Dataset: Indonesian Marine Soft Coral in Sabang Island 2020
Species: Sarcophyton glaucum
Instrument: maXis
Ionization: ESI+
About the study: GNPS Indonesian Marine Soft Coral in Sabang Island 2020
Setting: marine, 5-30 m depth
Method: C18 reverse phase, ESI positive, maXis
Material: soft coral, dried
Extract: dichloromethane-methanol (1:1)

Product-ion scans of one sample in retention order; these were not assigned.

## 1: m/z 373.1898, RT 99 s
m/z 373.190  100 | 371.175  24 | 371.142  6 | 357.194  9 | 355.942  8 | 355.170  8 | 299.148  7 | 277.129  6 | 247.112  19 | 245.098  12 | 243.925  7 | 189.066  7 | 177.066  10 | 149.071  10 | 143.058  6 | 137.034  8 | 100.937  6 | 58.921  6

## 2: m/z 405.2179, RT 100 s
m/z 403.204  30 | 403.165  50 | 389.188  56 | 387.170  31 | 375.169  21 | 373.153  25 | 361.192  17 | 360.217  25 | 359.209  100 | 347.172  23 | 343.176  16 | 305.127  16 | 261.093  19 | 251.106  19 | 247.113  15 | 223.076  17 | 193.061  15 | 105.040  21

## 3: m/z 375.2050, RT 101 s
m/z 375.203  100 | 373.191  31 | 373.156  7 | 357.196  4 | 331.183  3 | 319.140  4 | 277.130  14 | 263.149  3 | 247.118  7 | 247.041  4 | 219.083  5 | 201.111  4 | 193.061  3 | 189.068  4 | 179.051  4 | 177.064  5 | 161.069  4 | 151.047  3

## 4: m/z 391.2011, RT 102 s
m/z 391.201  100 | 389.186  62 | 375.201  5 | 373.189  8 | 371.171  4 | 361.185  4 | 359.172  7 | 347.168  6 | 333.157  4 | 331.181  4 | 273.136  4 | 263.109  5 | 249.094  4 | 233.099  10 | 205.063  4 | 191.087  4 | 189.068  4 | 157.078  5

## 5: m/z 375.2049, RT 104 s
m/z 375.204  100 | 373.189  46 | 373.155  12 | 359.179  7 | 357.193  5 | 355.181  6 | 331.179  5 | 317.160  7 | 277.125  9 | 247.114  16 | 245.103  9 | 221.113  5 | 197.112  5 | 192.054  5 | 191.081  5 | 165.066  5 | 131.059  5 | 105.040  8

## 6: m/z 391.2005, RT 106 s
m/z 391.200  100 | 389.184  48 | 373.187  6 | 371.170  7 | 361.159  5 | 347.174  11 | 333.165  4 | 329.162  3 | 317.159  4 | 277.123  5 | 275.110  4 | 263.109  4 | 259.119  3 | 207.080  4 | 189.067  4 | 169.079  4 | 131.057  4 | 123.051  3

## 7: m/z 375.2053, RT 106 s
m/z 375.205  100 | 373.190  27 | 373.158  6 | 359.176  4 | 357.192  7 | 357.156  5 | 333.161  4 | 319.140  4 | 315.181  3 | 315.146  6 | 277.126  8 | 247.114  9 | 207.084  5 | 197.113  4 | 155.061  4 | 137.069  7 | 133.074  5 | 105.038  4

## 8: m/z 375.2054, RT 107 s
m/z 375.205  100 | 373.190  31 | 359.170  4 | 357.197  6 | 317.160  8 | 277.132  4 | 247.111  7 | 245.098  4 | 179.083  3 | 173.073  4 | 159.055  3 | 157.079  3 | 147.091  5 | 137.068  5 | 123.053  5 | 119.059  4 | 109.034  5 | 81.037  3

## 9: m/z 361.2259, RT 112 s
m/z 361.226  100 | 359.208  6 | 359.171  6 | 263.143  1 | 215.123  2 | 177.069  2 | 171.098  2 | 169.078  2 | 163.050  2 | 161.109  2 | 161.072  2 | 159.093  2 | 145.078  2 | 143.058  2 | 137.070  3 | 131.059  1 | 123.052  1 | 119.056  3

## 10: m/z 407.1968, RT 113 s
m/z 407.199  100 | 405.183  82 | 389.185  32 | 387.174  14 | 375.173  18 | 373.190  17 | 361.184  15 | 359.208  15 | 347.178  12 | 307.137  10 | 279.109  11 | 265.095  13 | 251.116  11 | 249.095  11 | 233.099  23 | 149.071  21 | 137.069  14 | 107.055  10

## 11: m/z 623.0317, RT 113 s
m/z 623.032  100 | 558.015  27 | 541.006  9 | 540.004  83 | 477.985  33 | 475.990  18 | 457.978  6 | 455.983  17 | 415.966  11 | 413.971  13 | 393.963  19 | 353.944  4 | 351.951  7 | 333.939  4 | 331.942  11 | 289.931  5 | 287.934  4 | 269.923  4

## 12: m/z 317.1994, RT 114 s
m/z 175.090  43 | 173.111  48 | 171.094  45 | 161.072  67 | 159.093  100 | 157.076  58 | 147.090  47 | 147.055  41 | 145.075  67 | 143.059  57 | 135.053  42 | 133.075  64 | 131.058  58 | 121.072  61 | 119.058  77 | 107.055  81 | 105.039  67 | 93.038  60

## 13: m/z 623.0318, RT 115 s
m/z 623.032  100 | 559.017  4 | 558.014  28 | 541.006  10 | 540.004  89 | 477.986  31 | 475.990  19 | 457.979  4 | 455.983  15 | 415.966  13 | 413.970  13 | 395.958  4 | 393.963  20 | 351.951  7 | 331.943  9 | 291.925  4 | 289.929  6 | 269.923  4

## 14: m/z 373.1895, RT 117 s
m/z 373.189  100 | 371.207  8 | 371.175  14 | 355.942  5 | 355.179  5 | 275.112  7 | 254.908  7 | 247.919  6 | 247.114  12 | 245.095  7 | 243.922  5 | 191.084  6 | 177.064  7 | 173.109  5 | 173.070  5 | 145.038  5 | 137.070  9 | 109.038  4

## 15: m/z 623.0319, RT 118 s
m/z 623.032  100 | 558.015  28 | 541.006  9 | 540.004  86 | 478.985  4 | 477.985  33 | 475.989  17 | 457.977  5 | 455.983  16 | 415.965  11 | 413.969  11 | 395.960  4 | 393.963  19 | 353.946  4 | 351.952  7 | 331.943  10 | 289.930  6 | 269.922  4

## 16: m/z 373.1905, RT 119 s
m/z 373.189  100 | 371.207  11 | 371.172  15 | 357.156  11 | 339.180  6 | 317.163  7 | 288.971  6 | 281.088  6 | 275.112  11 | 270.953  6 | 250.920  6 | 247.917  9 | 247.115  9 | 245.103  11 | 239.044  7 | 229.902  12 | 160.061  6 | 120.951  6

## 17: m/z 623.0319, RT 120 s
m/z 623.032  100 | 558.016  27 | 541.008  9 | 540.004  81 | 477.985  32 | 475.988  19 | 457.978  5 | 455.982  16 | 415.967  11 | 413.969  11 | 395.960  4 | 393.963  19 | 353.947  4 | 351.950  7 | 331.943  11 | 289.932  5 | 269.923  4

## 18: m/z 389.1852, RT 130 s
m/z 389.185  100 | 387.171  20 | 373.188  8 | 371.172  8 | 359.177  4 | 345.193  5 | 341.167  5 | 301.122  3 | 265.062  6 | 263.111  8 | 249.097  5 | 205.064  6 | 191.086  5 | 177.066  4 | 165.066  4 | 149.069  4 | 145.074  4 | 137.070  3

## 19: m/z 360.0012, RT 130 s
m/z 358.192  57 | 357.193  100 | 323.189  32 | 301.202  40 | 301.123  28 | 275.110  40 | 243.084  30 | 233.100  57 | 188.894  36 | 183.095  53 | 173.114  34 | 163.087  52 | 147.093  38 | 145.076  42 | 137.069  36 | 133.074  36 | 121.072  29 | 105.040  47

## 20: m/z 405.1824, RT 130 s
m/z 405.183  100 | 403.196  27 | 403.165  26 | 389.184  20 | 387.164  11 | 373.190  11 | 361.188  11 | 359.211  41 | 359.181  15 | 357.191  15 | 345.151  10 | 319.143  10 | 305.123  10 | 277.091  12 | 251.106  11 | 217.065  13 | 151.050  11 | 123.014  14

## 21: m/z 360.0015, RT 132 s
m/z 358.197  100 | 357.187  57 | 341.161  57 | 301.200  32 | 245.101  41 | 221.099  30 | 217.105  34 | 201.107  33 | 193.069  32 | 189.072  30 | 177.067  38 | 175.125  30 | 175.051  30 | 163.048  38 | 161.071  33 | 157.077  39 | 149.071  36 | 133.073  45

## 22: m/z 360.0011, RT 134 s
m/z 358.207  52 | 357.192  95 | 343.179  77 | 341.163  49 | 301.132  44 | 233.099  43 | 205.062  50 | 177.102  46 | 165.065  60 | 159.093  100 | 151.049  62 | 145.075  88 | 137.070  83 | 135.091  54 | 133.075  52 | 128.035  44 | 121.033  48 | 107.054  56

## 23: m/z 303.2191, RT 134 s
m/z 163.088  77 | 161.072  44 | 159.094  55 | 157.077  60 | 147.093  42 | 145.076  59 | 135.089  43 | 133.074  68 | 131.059  47 | 123.088  41 | 121.073  51 | 119.057  77 | 109.035  52 | 107.055  100 | 105.039  71 | 95.054  63 | 93.036  53 | 81.035  46

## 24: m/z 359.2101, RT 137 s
m/z 359.210  100 | 357.195  17 | 357.165  7 | 341.163  5 | 331.181  4 | 255.072  4 | 233.101  5 | 215.086  5 | 203.081  6 | 171.093  8 | 165.068  5 | 154.978  4 | 147.092  5 | 137.070  4 | 123.052  5 | 111.050  5 | 107.055  6 | 105.039  6

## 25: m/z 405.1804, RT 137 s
m/z 405.180  100 | 403.201  34 | 403.163  31 | 387.173  19 | 375.176  22 | 371.173  11 | 359.210  34 | 359.169  12 | 357.195  18 | 347.171  14 | 345.195  11 | 317.125  11 | 291.111  11 | 247.114  12 | 189.068  13 | 177.069  10 | 175.051  11 | 95.054  10

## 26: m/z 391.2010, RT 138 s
m/z 391.200  100 | 389.184  80 | 373.189  11 | 371.171  7 | 345.152  6 | 333.145  4 | 329.124  4 | 289.124  6 | 265.128  5 | 263.108  4 | 261.095  7 | 249.097  5 | 235.078  10 | 231.088  4 | 223.048  5 | 205.063  6 | 159.095  5 | 119.058  5

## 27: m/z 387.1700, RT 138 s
m/z 387.169  100 | 385.152  13 | 371.178  27 | 359.179  13 | 341.163  10 | 329.160  9 | 327.215  10 | 243.036  10 | 183.047  10 | 175.050  9 | 173.110  9 | 163.086  12 | 149.074  11 | 147.095  11 | 135.089  9 | 133.038  11 | 130.973  13 | 105.041  11

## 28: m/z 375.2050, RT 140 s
m/z 375.205  100 | 373.190  39 | 357.193  7 | 329.158  4 | 317.160  5 | 317.125  10 | 263.114  4 | 257.136  5 | 247.115  9 | 233.095  5 | 217.101  4 | 193.064  5 | 191.084  13 | 189.069  5 | 177.067  5 | 175.055  4 | 145.075  7 | 123.054  6

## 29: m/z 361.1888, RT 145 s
m/z 361.188  100 | 359.208  63 | 359.174  36 | 261.134  10 | 247.113  16 | 203.083  9 | 177.066  21 | 173.111  10 | 163.053  9 | 157.077  12 | 151.047  21 | 147.090  10 | 143.062  11 | 137.068  11 | 133.073  9 | 119.058  10 | 107.054  15 | 95.054  9

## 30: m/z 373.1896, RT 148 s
m/z 373.190  100 | 371.173  12 | 357.197  8 | 355.179  5 | 331.181  4 | 317.156  4 | 316.143  5 | 315.144  81 | 270.964  4 | 247.921  4 | 247.113  30 | 203.086  5 | 189.069  17 | 175.052  4 | 165.065  4 | 149.031  6 | 147.053  6 | 145.076  6

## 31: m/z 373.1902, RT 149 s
m/z 373.188  93 | 371.205  5 | 371.175  10 | 355.177  6 | 316.147  16 | 315.145  100 | 247.114  31 | 231.119  6 | 203.085  5 | 191.083  5 | 190.075  4 | 189.068  21 | 164.058  4 | 163.051  5 | 149.033  4 | 120.948  4

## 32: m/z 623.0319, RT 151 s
m/z 623.032  100 | 558.016  27 | 541.007  10 | 540.004  82 | 477.985  32 | 475.989  18 | 457.979  6 | 455.983  16 | 415.966  11 | 413.970  12 | 395.960  4 | 393.963  18 | 373.954  4 | 353.945  5 | 351.950  6 | 333.937  5 | 331.943  9 | 289.930  6

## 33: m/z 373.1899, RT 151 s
m/z 373.188  100 | 371.174  19 | 357.193  9 | 355.948  6 | 355.177  7 | 331.176  6 | 316.147  8 | 315.146  60 | 247.914  11 | 247.114  25 | 235.110  5 | 231.119  10 | 219.080  6 | 205.062  6 | 191.084  9 | 189.069  14 | 169.077  6 | 150.038  7

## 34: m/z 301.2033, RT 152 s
m/z 173.110  55 | 171.095  46 | 163.088  64 | 159.093  79 | 157.077  82 | 149.072  38 | 147.090  49 | 145.075  93 | 143.060  55 | 135.090  38 | 133.075  63 | 131.059  57 | 121.073  77 | 119.057  100 | 107.055  83 | 105.040  74 | 95.054  56 | 93.038  47

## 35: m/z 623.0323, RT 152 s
m/z 623.033  100 | 558.015  26 | 541.006  10 | 540.004  81 | 477.985  33 | 475.989  17 | 457.979  5 | 455.982  16 | 415.966  11 | 413.971  13 | 395.958  3 | 393.963  17 | 373.956  4 | 353.946  4 | 351.952  7 | 331.943  9 | 291.925  4 | 289.930  6

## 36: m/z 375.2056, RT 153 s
m/z 375.206  100 | 373.190  39 | 357.197  7 | 355.176  4 | 331.171  3 | 315.145  8 | 279.105  3 | 247.113  6 | 235.110  6 | 233.097  10 | 231.119  5 | 207.081  7 | 191.083  9 | 149.071  3 | 149.032  5 | 145.075  4 | 137.073  4 | 133.074  3

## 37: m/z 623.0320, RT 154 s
m/z 623.031  100 | 558.016  28 | 541.006  10 | 540.004  85 | 478.982  4 | 477.985  32 | 475.990  18 | 457.978  5 | 455.982  16 | 415.966  12 | 413.970  12 | 395.959  4 | 393.964  18 | 353.945  5 | 351.950  8 | 331.943  10 | 289.930  6 | 269.923  4

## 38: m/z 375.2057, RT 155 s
m/z 375.204  100 | 373.190  41 | 359.172  5 | 357.192  7 | 355.176  3 | 331.179  6 | 315.146  7 | 247.112  6 | 231.120  5 | 219.081  4 | 199.126  3 | 193.066  4 | 191.084  6 | 191.048  3 | 183.099  3 | 165.065  3 | 137.068  3 | 121.072  4

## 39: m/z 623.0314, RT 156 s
m/z 623.032  100 | 558.014  27 | 541.006  10 | 540.004  86 | 478.983  4 | 477.984  31 | 475.989  19 | 457.978  5 | 455.983  15 | 415.966  9 | 413.970  12 | 395.959  4 | 393.963  16 | 373.954  4 | 351.950  6 | 331.944  10 | 291.925  4 | 289.930  6

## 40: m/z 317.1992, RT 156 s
m/z 175.089  58 | 173.109  51 | 173.073  56 | 171.093  70 | 161.072  68 | 159.093  88 | 157.076  83 | 149.070  69 | 147.054  58 | 145.076  79 | 143.060  78 | 133.074  93 | 131.058  88 | 121.073  55 | 119.057  100 | 107.055  73 | 105.040  86 | 93.038  75

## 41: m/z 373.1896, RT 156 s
m/z 373.190  100 | 371.173  15 | 357.192  8 | 355.177  4 | 315.146  11 | 285.938  3 | 248.119  5 | 247.918  4 | 247.114  19 | 235.115  5 | 233.098  7 | 231.118  8 | 191.085  5 | 189.065  6 | 179.047  4 | 177.068  6 | 109.034  4 | 100.940  4

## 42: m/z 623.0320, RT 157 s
m/z 623.032  100 | 558.016  25 | 541.007  9 | 540.004  79 | 478.986  4 | 477.986  29 | 475.989  16 | 457.978  5 | 455.983  15 | 415.966  11 | 413.970  11 | 393.963  17 | 373.956  4 | 351.951  6 | 331.943  9 | 289.931  5

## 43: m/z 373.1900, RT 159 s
m/z 373.190  100 | 371.173  11 | 357.188  5 | 355.177  6 | 316.148  11 | 315.146  59 | 248.120  4 | 247.114  40 | 235.115  4 | 233.100  6 | 191.082  3 | 189.067  23 | 177.068  6 | 164.055  3 | 163.051  4 | 149.029  3 | 133.076  4 | 58.922  4

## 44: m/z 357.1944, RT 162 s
m/z 357.193  100 | 355.220  18 | 341.166  4 | 340.182  8 | 339.182  43 | 317.159  5 | 309.168  4 | 175.051  4 | 157.080  5 | 143.060  4 | 137.073  5 | 131.059  7 | 123.052  4 | 121.036  8 | 119.056  5 | 109.073  4 | 95.055  7 | 93.039  4

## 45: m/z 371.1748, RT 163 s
m/z 371.174  100 | 369.194  11 | 369.154  9 | 355.175  13 | 315.143  20 | 288.972  8 | 257.097  7 | 247.116  9 | 187.089  7 | 159.095  12 | 149.032  8 | 135.053  14 | 123.053  9 | 119.058  13 | 109.034  9 | 107.055  13 | 100.939  7 | 58.924  9

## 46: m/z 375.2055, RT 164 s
m/z 375.205  100 | 373.189  28 | 357.193  3 | 357.162  3 | 315.141  3 | 289.128  3 | 275.112  3 | 273.131  3 | 250.132  2 | 249.128  5 | 247.115  2 | 233.095  2 | 219.078  2 | 177.070  3 | 173.072  3 | 163.050  2 | 145.078  2 | 105.038  3

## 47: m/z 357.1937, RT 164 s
m/z 357.193  100 | 355.216  14 | 355.178  15 | 343.176  6 | 339.182  25 | 259.124  5 | 229.138  5 | 177.108  6 | 177.072  6 | 173.071  9 | 163.050  6 | 159.094  6 | 157.077  9 | 149.072  5 | 146.991  5 | 119.058  7 | 107.054  8 | 97.033  5

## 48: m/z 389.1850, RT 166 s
m/z 389.185  100 | 387.171  30 | 373.191  13 | 371.179  7 | 369.158  4 | 359.177  4 | 357.164  4 | 343.180  7 | 341.170  4 | 331.177  5 | 331.143  7 | 329.158  5 | 263.113  7 | 249.091  6 | 205.063  4 | 164.056  4 | 163.049  4 | 121.078  5

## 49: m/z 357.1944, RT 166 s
m/z 357.194  100 | 355.213  22 | 355.182  10 | 341.164  7 | 339.185  5 | 217.057  6 | 187.090  8 | 183.099  6 | 178.105  4 | 173.072  6 | 159.092  5 | 137.070  4 | 135.089  11 | 135.054  5 | 133.036  4 | 122.077  6 | 105.040  8 | 93.036  4

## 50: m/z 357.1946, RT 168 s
m/z 357.196  100 | 355.209  35 | 355.183  19 | 341.197  7 | 339.182  7 | 329.162  7 | 233.095  7 | 207.104  7 | 175.091  7 | 165.067  7 | 159.094  8 | 143.059  8 | 137.066  8 | 135.052  7 | 133.075  10 | 131.060  7 | 111.052  7 | 81.035  7

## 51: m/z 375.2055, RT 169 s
m/z 375.206  100 | 373.189  35 | 357.192  5 | 315.184  2 | 315.144  2 | 275.111  4 | 247.115  2 | 235.110  2 | 219.081  3 | 165.063  2 | 161.069  3 | 149.071  3 | 145.075  3 | 145.038  3 | 135.089  2 | 133.074  3 | 123.051  2 | 81.034  2

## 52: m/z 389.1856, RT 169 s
m/z 389.186  100 | 387.170  27 | 373.190  12 | 371.178  12 | 369.160  6 | 359.177  7 | 345.155  4 | 343.175  4 | 341.171  4 | 329.160  4 | 289.129  6 | 263.109  10 | 233.099  8 | 223.078  4 | 207.080  5 | 191.085  4 | 161.072  4 | 109.034  4

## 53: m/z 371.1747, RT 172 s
m/z 371.175  100 | 369.193  15 | 355.180  18 | 315.145  12 | 275.113  15 | 245.100  17 | 175.097  11 | 165.071  17 | 161.074  10 | 123.052  10 | 121.073  12 | 119.058  13 | 109.073  13 | 109.035  12 | 105.040  24 | 97.035  13 | 95.057  11 | 91.021  13

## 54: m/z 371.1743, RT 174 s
m/z 371.176  100 | 369.159  15 | 355.182  12 | 327.185  15 | 315.145  11 | 247.914  13 | 219.078  15 | 191.085  19 | 189.069  12 | 173.070  14 | 167.082  12 | 163.085  16 | 137.069  19 | 135.091  13 | 133.074  14 | 120.948  11 | 107.054  14 | 95.053  14

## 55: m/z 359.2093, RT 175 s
m/z 359.210  100 | 357.196  35 | 357.163  19 | 341.162  6 | 191.085  5 | 189.068  6 | 173.113  5 | 171.060  5 | 161.070  5 | 159.094  6 | 147.054  5 | 145.077  6 | 133.074  5 | 131.058  5 | 119.057  5 | 107.055  10 | 105.039  9 | 97.035  9

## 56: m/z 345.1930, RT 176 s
m/z 345.193  100 | 343.211  13 | 343.182  16 | 327.185  10 | 219.081  14 | 173.071  10 | 171.095  14 | 171.063  9 | 169.078  11 | 163.088  14 | 157.079  10 | 145.078  11 | 135.054  13 | 133.074  12 | 119.057  13 | 109.034  14 | 107.054  28 | 105.039  16

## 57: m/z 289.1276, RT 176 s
m/z 289.127  100 | 185.111  9 | 171.011  8 | 161.109  8 | 159.093  16 | 157.079  14 | 147.091  8 | 145.077  13 | 135.092  9 | 133.074  11 | 123.051  12 | 121.072  11 | 119.056  26 | 116.028  8 | 109.071  8 | 107.055  12 | 105.039  18 | 93.038  14

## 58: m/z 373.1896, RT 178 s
m/z 373.188  100 | 371.172  24 | 357.196  4 | 355.179  6 | 329.156  4 | 315.143  5 | 247.917  4 | 245.098  7 | 235.113  6 | 233.101  5 | 231.083  5 | 229.057  4 | 219.081  5 | 217.101  4 | 205.064  6 | 191.085  5 | 189.068  4 | 107.056  5

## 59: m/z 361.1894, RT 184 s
m/z 361.190  100 | 359.210  41 | 359.174  26 | 343.179  3 | 217.101  3 | 205.066  3 | 183.095  4 | 179.082  2 | 173.074  3 | 163.090  3 | 161.070  5 | 157.078  3 | 137.069  7 | 135.053  3 | 119.058  4 | 107.054  4 | 105.039  3 | 95.016  2

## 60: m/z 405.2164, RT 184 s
m/z 405.216  100 | 403.200  33 | 403.165  6 | 389.184  7 | 375.170  4 | 373.189  21 | 373.154  5 | 361.195  6 | 359.203  6 | 359.168  5 | 357.190  4 | 345.157  6 | 343.173  6 | 305.125  5 | 217.100  5 | 207.081  7 | 137.069  9 | 107.056  5

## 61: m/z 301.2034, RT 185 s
m/z 173.109  42 | 171.094  44 | 169.077  51 | 163.088  49 | 161.072  53 | 159.093  66 | 157.077  100 | 149.072  42 | 145.076  95 | 143.060  47 | 135.090  46 | 133.074  46 | 131.058  59 | 121.073  50 | 119.057  85 | 107.056  55 | 105.039  52 | 93.038  49

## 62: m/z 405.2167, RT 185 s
m/z 405.217  100 | 403.201  56 | 403.164  21 | 389.184  6 | 387.180  8 | 385.186  11 | 374.198  8 | 373.188  16 | 373.152  9 | 344.188  6 | 305.124  8 | 277.129  6 | 265.088  6 | 259.114  8 | 247.116  10 | 137.070  6 | 123.050  6 | 95.053  8

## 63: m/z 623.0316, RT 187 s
m/z 623.032  100 | 558.015  28 | 541.007  10 | 540.004  88 | 477.985  33 | 475.990  19 | 457.979  5 | 455.983  17 | 415.966  12 | 413.970  14 | 393.964  19 | 373.955  4 | 353.947  4 | 351.951  7 | 331.943  12 | 289.931  7 | 269.921  4

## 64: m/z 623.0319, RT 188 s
m/z 623.032  100 | 559.017  4 | 558.015  23 | 541.007  8 | 540.004  80 | 478.983  4 | 477.985  29 | 475.988  15 | 457.977  4 | 455.982  15 | 415.968  10 | 413.970  10 | 393.963  17 | 353.946  4 | 351.951  6 | 331.941  8 | 290.915  4 | 289.930  5

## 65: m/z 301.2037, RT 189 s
m/z 199.128  81 | 183.096  56 | 171.093  61 | 163.089  81 | 161.073  72 | 159.093  97 | 157.077  94 | 147.091  62 | 145.075  100 | 143.060  60 | 133.075  56 | 131.058  68 | 121.072  79 | 119.057  78 | 109.072  60 | 107.054  65 | 105.039  84 | 93.038  57

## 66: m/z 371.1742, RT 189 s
m/z 371.174  100 | 369.199  12 | 369.157  14 | 355.941  12 | 355.176  17 | 353.160  18 | 331.174  16 | 323.112  10 | 313.131  10 | 271.919  10 | 247.113  22 | 245.099  15 | 189.069  10 | 177.070  12 | 175.090  9 | 161.037  11 | 137.069  16 | 105.040  11

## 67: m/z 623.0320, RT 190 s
m/z 623.032  100 | 558.015  29 | 541.007  10 | 540.004  86 | 477.986  32 | 475.989  19 | 457.979  6 | 455.982  17 | 415.966  11 | 413.970  12 | 395.959  4 | 393.963  20 | 353.945  4 | 351.952  6 | 331.943  10 | 290.915  4 | 289.931  5

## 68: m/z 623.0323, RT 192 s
m/z 623.031  100 | 558.015  28 | 541.007  8 | 540.004  80 | 477.986  33 | 475.990  17 | 457.979  6 | 455.982  16 | 415.966  12 | 413.971  12 | 393.964  19 | 373.958  4 | 351.950  7 | 331.943  9 | 291.926  4 | 289.930  7 | 287.934  4 | 269.923  4

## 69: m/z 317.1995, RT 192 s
m/z 197.113  53 | 185.110  56 | 171.094  53 | 161.072  70 | 159.093  88 | 157.077  70 | 153.067  46 | 147.091  73 | 145.075  84 | 143.060  70 | 137.068  47 | 135.052  69 | 133.074  100 | 131.059  70 | 121.072  47 | 119.056  90 | 107.055  70 | 105.039  98

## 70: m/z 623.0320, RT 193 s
m/z 623.032  100 | 558.015  27 | 541.007  8 | 540.004  81 | 477.985  30 | 475.990  17 | 457.977  5 | 455.982  15 | 415.965  12 | 413.971  11 | 395.960  4 | 393.963  17 | 353.946  4 | 351.949  6 | 331.942  9 | 289.930  6 | 269.923  4

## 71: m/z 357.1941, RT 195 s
m/z 357.193  100 | 355.211  9 | 355.178  8 | 217.101  7 | 203.085  11 | 191.087  7 | 190.075  20 | 189.068  44 | 175.049  10 | 164.058  8 | 163.052  5 | 161.070  9 | 147.015  8 | 133.074  6 | 124.962  6 | 109.034  6 | 107.056  9 | 106.009  6

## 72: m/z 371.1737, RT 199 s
m/z 371.173  100 | 369.157  19 | 355.945  6 | 355.178  17 | 315.176  6 | 275.113  11 | 257.138  7 | 247.113  10 | 223.050  7 | 189.068  8 | 149.072  8 | 147.090  13 | 145.075  7 | 137.069  12 | 124.964  6 | 119.057  10 | 109.071  9 | 93.038  7

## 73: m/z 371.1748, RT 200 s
m/z 371.173  100 | 369.192  10 | 355.176  12 | 315.143  8 | 275.112  9 | 247.114  9 | 231.119  9 | 203.085  8 | 191.083  13 | 163.050  11 | 153.068  7 | 145.077  10 | 133.075  10 | 121.072  9 | 113.030  7 | 109.071  9 | 105.038  14 | 95.018  8

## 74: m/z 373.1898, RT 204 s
m/z 373.190  100 | 371.174  33 | 357.190  5 | 355.178  5 | 353.160  3 | 329.159  3 | 317.124  10 | 315.145  3 | 276.118  5 | 275.112  63 | 247.116  4 | 231.085  4 | 219.119  3 | 217.064  9 | 191.084  5 | 159.093  4 | 137.073  3 | 133.073  3
